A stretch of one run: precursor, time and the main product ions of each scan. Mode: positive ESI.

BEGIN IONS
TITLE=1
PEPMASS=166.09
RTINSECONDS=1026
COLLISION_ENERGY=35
120.06 100
124.01 3
149.11 5
END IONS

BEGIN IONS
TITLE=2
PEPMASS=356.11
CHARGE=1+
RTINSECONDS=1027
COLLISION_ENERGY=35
222.13 5
337.39 16
338.23 100
END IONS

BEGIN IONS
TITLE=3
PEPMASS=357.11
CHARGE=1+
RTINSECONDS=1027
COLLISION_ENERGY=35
222.15 3
223.15 5
321.19 2
338.19 74
339.18 100
340.22 15
END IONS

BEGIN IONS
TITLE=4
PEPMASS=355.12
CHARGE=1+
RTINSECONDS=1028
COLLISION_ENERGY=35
221.13 3
337.19 100
END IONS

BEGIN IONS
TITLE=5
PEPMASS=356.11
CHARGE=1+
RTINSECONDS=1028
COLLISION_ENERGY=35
222.12 4
337.24 28
338.19 100
END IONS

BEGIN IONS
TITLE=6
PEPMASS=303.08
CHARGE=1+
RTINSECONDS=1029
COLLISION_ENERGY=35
139.09 3
140.24 11
141.03 100
145.01 3
162.98 8
257.16 7
259.23 2
270.96 3
274.92 4
285.03 13
293.78 5
END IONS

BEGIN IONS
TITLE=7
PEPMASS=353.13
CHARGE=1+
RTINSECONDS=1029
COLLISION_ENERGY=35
311.31 2
329.06 3
335.08 100
336.08 16
END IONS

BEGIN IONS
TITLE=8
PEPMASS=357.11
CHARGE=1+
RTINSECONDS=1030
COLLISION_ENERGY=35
223.07 4
321.12 3
338.41 12
339.19 100
END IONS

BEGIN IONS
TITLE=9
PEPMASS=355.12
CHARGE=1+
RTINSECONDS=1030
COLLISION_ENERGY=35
221.13 3
336.31 5
337.23 100
END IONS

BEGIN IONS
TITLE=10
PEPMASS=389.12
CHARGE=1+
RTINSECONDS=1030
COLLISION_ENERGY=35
121.02 29
141.14 2
213.03 59
227.28 5
279.23 20
297.17 100
342.41 2
343.12 5
344.30 2
345.29 2
353.14 5
370.33 13
371.11 75
379.65 2
END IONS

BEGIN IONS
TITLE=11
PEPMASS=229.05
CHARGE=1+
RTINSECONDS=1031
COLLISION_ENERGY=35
183.02 6
211.04 100
END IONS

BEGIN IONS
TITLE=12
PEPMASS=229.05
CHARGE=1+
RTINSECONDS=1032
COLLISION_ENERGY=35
183.03 6
211.09 100
END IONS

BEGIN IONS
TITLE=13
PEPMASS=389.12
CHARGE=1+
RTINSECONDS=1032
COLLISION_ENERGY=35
121.10 31
213.00 63
227.06 3
279.17 18
297.12 100
343.27 4
344.20 2
345.29 4
353.21 6
370.49 15
371.12 70
380.15 3
END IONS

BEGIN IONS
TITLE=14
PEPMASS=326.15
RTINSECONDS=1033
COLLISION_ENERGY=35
105.08 3
127.10 2
231.00 18
248.38 2
249.03 11
273.06 16
290.90 100
END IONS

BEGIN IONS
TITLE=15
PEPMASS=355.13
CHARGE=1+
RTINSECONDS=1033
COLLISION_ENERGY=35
337.13 100
END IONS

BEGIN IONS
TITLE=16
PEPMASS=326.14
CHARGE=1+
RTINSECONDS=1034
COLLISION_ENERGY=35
105.01 3
127.07 2
230.99 19
248.96 13
273.04 15
290.93 100
291.96 4
END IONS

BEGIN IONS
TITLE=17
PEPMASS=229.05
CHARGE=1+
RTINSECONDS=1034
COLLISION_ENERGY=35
183.17 6
211.02 100
END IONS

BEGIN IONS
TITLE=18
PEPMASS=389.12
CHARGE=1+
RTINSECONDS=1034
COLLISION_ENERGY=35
121.01 37
208.22 7
212.03 4
213.05 69
279.20 23
296.50 8
297.12 99
326.64 3
342.44 4
343.31 6
344.27 5
353.22 8
370.99 100
379.65 4
END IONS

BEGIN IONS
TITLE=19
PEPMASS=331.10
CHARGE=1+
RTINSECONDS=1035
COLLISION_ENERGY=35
227.21 4
245.16 8
269.25 2
271.12 6
287.15 100
END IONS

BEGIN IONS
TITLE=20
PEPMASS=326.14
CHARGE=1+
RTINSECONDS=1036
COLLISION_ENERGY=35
105.05 3
127.09 2
231.04 19
248.93 14
273.07 15
290.38 10
291.00 100
292.12 4
END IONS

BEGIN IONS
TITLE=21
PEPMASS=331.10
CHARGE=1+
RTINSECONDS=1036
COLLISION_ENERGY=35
227.12 4
245.25 5
271.13 5
287.19 100
END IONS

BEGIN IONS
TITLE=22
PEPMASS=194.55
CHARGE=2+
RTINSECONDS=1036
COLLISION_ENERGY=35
138.11 25
174.03 74
182.93 100
191.61 3
END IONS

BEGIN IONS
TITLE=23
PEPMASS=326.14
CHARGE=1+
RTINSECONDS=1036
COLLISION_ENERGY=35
105.03 4
231.01 12
232.05 15
249.05 9
250.02 12
273.23 4
274.15 17
291.12 37
292.02 100
309.12 3
END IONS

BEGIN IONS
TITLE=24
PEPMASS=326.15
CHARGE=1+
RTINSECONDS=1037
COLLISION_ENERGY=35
105.05 3
127.07 2
231.00 20
248.40 3
249.04 11
273.04 14
290.88 100
292.00 5
END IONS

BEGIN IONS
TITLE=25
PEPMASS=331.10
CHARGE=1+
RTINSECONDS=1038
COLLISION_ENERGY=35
227.20 3
245.21 6
269.25 2
271.21 5
287.18 100
END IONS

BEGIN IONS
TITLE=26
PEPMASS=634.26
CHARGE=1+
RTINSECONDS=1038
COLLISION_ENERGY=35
304.50 16
326.21 12
340.29 14
348.87 12
462.42 13
547.21 13
572.91 26
590.05 32
595.83 15
602.36 14
615.55 16
616.46 100
621.52 11
625.01 11
END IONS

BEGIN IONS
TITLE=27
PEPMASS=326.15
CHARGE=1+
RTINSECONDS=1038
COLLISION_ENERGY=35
105.03 4
127.08 2
231.11 13
232.09 15
249.04 7
249.98 11
273.26 5
274.05 13
290.91 28
291.92 100
309.20 2
END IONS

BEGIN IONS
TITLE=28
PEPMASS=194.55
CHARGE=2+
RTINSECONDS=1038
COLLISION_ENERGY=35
138.06 15
174.06 76
182.92 100
191.68 2
END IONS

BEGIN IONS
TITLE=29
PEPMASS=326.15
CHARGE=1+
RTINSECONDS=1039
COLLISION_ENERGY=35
105.09 3
127.09 2
231.01 20
248.90 13
273.03 15
290.89 100
291.95 5
END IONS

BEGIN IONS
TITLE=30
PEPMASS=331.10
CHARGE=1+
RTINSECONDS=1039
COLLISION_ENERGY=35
227.06 4
245.15 8
269.23 2
271.07 6
287.17 100
END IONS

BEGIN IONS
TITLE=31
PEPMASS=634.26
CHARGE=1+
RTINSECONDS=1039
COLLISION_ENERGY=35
324.87 20
326.04 25
403.02 39
460.49 39
480.11 38
501.58 22
502.21 26
554.14 30
590.13 40
615.95 100
617.01 28
620.67 32
622.54 44
625.73 36
END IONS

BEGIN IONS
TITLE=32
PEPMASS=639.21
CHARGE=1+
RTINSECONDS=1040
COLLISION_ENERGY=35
331.14 100
347.19 17
373.23 98
484.05 4
493.31 3
509.21 14
550.56 6
551.24 56
553.13 20
561.16 4
579.25 3
595.01 24
607.14 3
620.90 7
END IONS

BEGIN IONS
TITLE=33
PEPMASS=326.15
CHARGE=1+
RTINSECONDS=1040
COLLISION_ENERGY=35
105.08 4
127.08 2
231.08 11
232.06 12
248.96 9
250.08 11
267.06 3
273.21 5
274.13 20
291.07 32
292.11 100
END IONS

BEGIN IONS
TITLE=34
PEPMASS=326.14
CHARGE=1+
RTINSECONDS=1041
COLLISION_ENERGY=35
104.98 3
126.94 3
230.98 23
248.44 3
249.09 12
273.09 17
290.36 16
291.02 100
291.89 6
END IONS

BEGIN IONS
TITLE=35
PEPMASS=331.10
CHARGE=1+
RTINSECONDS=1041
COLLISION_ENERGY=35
227.17 4
245.17 7
269.28 2
271.11 6
287.13 100
END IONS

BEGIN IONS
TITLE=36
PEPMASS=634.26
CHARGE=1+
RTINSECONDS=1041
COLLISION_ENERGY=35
320.50 15
326.32 16
339.16 17
415.33 28
471.42 21
472.44 20
502.30 30
512.31 24
523.35 20
531.79 27
589.20 20
598.55 24
615.99 100
616.84 32
END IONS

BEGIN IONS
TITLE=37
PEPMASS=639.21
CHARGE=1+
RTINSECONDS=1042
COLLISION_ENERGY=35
287.19 3
331.21 89
347.04 17
373.21 64
416.96 4
455.16 4
485.16 6
509.17 11
551.20 100
552.94 10
579.10 4
594.63 8
595.30 19
621.32 20
END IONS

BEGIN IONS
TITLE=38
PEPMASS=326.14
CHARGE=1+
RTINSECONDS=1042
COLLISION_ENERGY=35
104.99 3
230.98 11
232.12 17
249.03 7
250.07 11
267.09 2
273.25 4
274.17 16
284.44 2
291.12 36
292.00 100
309.25 2
END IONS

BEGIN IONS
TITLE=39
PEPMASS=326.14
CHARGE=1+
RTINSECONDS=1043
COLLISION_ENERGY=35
105.05 3
127.01 2
231.02 19
248.91 14
273.03 15
290.95 100
291.97 6
END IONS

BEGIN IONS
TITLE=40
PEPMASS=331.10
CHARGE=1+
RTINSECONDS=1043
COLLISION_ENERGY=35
227.11 4
245.22 6
269.27 3
271.18 6
287.13 100
END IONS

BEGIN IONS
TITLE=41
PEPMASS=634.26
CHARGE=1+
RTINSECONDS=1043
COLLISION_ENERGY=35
303.36 23
326.33 23
369.35 16
394.00 13
470.60 15
471.30 20
502.29 13
587.78 28
589.66 16
590.28 36
591.18 34
614.40 33
615.44 77
616.24 100
END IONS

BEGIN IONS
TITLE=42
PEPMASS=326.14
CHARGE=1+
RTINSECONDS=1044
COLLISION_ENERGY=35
105.07 5
230.98 10
232.09 18
248.96 8
250.07 14
267.31 2
273.06 4
274.13 19
283.86 2
290.23 2
291.17 38
292.06 100
309.23 6
END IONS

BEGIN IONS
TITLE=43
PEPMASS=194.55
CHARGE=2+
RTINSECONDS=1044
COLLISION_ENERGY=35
138.14 26
174.06 75
182.87 100
191.47 3
END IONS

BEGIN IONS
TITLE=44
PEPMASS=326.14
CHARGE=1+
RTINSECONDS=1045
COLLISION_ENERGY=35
105.04 3
126.99 2
230.97 19
248.99 13
273.02 14
290.88 100
292.01 4
END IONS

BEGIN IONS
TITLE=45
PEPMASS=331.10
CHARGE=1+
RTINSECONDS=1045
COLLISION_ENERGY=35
227.18 4
245.15 8
269.15 2
271.23 7
287.21 100
312.99 2
END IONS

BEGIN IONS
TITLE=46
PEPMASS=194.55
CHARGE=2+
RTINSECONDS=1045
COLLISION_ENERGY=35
138.07 46
153.07 3
174.03 76
182.89 100
END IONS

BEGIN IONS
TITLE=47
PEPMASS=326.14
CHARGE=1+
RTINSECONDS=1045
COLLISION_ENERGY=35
105.00 5
231.04 12
232.05 13
248.99 7
249.98 11
273.07 5
274.12 16
283.53 3
284.39 3
290.94 34
291.96 100
304.89 2
309.25 14
317.94 4
END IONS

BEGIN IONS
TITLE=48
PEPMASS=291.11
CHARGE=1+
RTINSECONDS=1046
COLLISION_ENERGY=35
127.06 23
164.09 13
188.15 20
230.97 57
245.15 13
247.20 14
249.10 17
261.24 11
271.25 13
272.50 38
273.17 100
274.27 28
275.26 22
282.05 15
END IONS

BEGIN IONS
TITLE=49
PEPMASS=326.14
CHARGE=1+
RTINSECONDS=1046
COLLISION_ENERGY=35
105.07 3
231.01 19
248.39 2
249.06 13
273.06 15
290.88 100
291.90 5
309.04 2
END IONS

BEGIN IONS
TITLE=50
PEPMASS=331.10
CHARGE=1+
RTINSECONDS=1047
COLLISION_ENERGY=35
227.17 3
245.23 7
269.18 3
271.14 6
284.99 2
287.18 100
313.22 4
END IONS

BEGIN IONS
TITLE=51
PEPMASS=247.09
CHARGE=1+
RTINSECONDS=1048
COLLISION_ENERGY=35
124.08 3
144.09 100
201.04 5
205.18 3
218.94 3
229.06 49
END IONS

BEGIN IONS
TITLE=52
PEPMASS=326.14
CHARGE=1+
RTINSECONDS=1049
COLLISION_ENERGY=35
105.09 3
127.12 2
230.98 20
248.95 14
273.10 15
290.94 100
308.24 2
END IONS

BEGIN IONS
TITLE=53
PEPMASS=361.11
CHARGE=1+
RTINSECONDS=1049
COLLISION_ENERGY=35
275.24 4
317.15 100
343.17 2
END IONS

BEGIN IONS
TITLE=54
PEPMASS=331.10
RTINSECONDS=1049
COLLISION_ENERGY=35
227.17 5
245.12 6
269.24 2
271.21 8
285.19 3
286.36 3
287.22 100
295.25 3
313.11 12
321.95 3
END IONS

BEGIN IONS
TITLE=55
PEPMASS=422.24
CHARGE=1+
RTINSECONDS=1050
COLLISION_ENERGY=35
157.12 28
181.13 12
191.18 100
207.15 18
223.16 9
225.20 18
368.99 51
377.24 11
378.42 21
387.16 18
403.65 13
404.26 46
405.08 13
413.04 23
END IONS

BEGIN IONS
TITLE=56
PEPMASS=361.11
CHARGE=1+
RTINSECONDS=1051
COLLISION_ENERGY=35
275.17 5
299.29 2
317.19 100
343.27 2
END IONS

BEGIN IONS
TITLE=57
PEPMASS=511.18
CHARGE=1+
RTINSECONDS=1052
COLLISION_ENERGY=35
272.24 13
287.06 5
303.19 8
304.21 20
322.17 5
353.06 22
354.11 48
367.16 8
377.15 9
478.43 32
479.27 100
492.30 12
493.14 40
494.19 11
END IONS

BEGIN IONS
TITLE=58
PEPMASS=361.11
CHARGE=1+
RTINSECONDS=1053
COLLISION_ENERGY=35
275.15 5
281.47 5
299.30 2
317.23 100
343.27 5
END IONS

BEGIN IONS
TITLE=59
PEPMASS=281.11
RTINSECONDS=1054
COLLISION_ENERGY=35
110.04 30
122.11 78
123.15 13
139.13 12
149.06 27
154.11 13
167.23 26
205.17 11
206.07 12
233.30 36
235.15 84
236.12 30
253.17 100
263.12 55
END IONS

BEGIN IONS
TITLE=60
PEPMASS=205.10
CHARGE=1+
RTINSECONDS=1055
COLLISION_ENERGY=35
188.07 100
189.09 13
END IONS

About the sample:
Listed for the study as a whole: Medicago truncatula, blank sample
MS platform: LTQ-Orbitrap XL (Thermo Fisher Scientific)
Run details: organism: Medicago truncatula; treatment: 15N-labeled; tissue: shoot
Data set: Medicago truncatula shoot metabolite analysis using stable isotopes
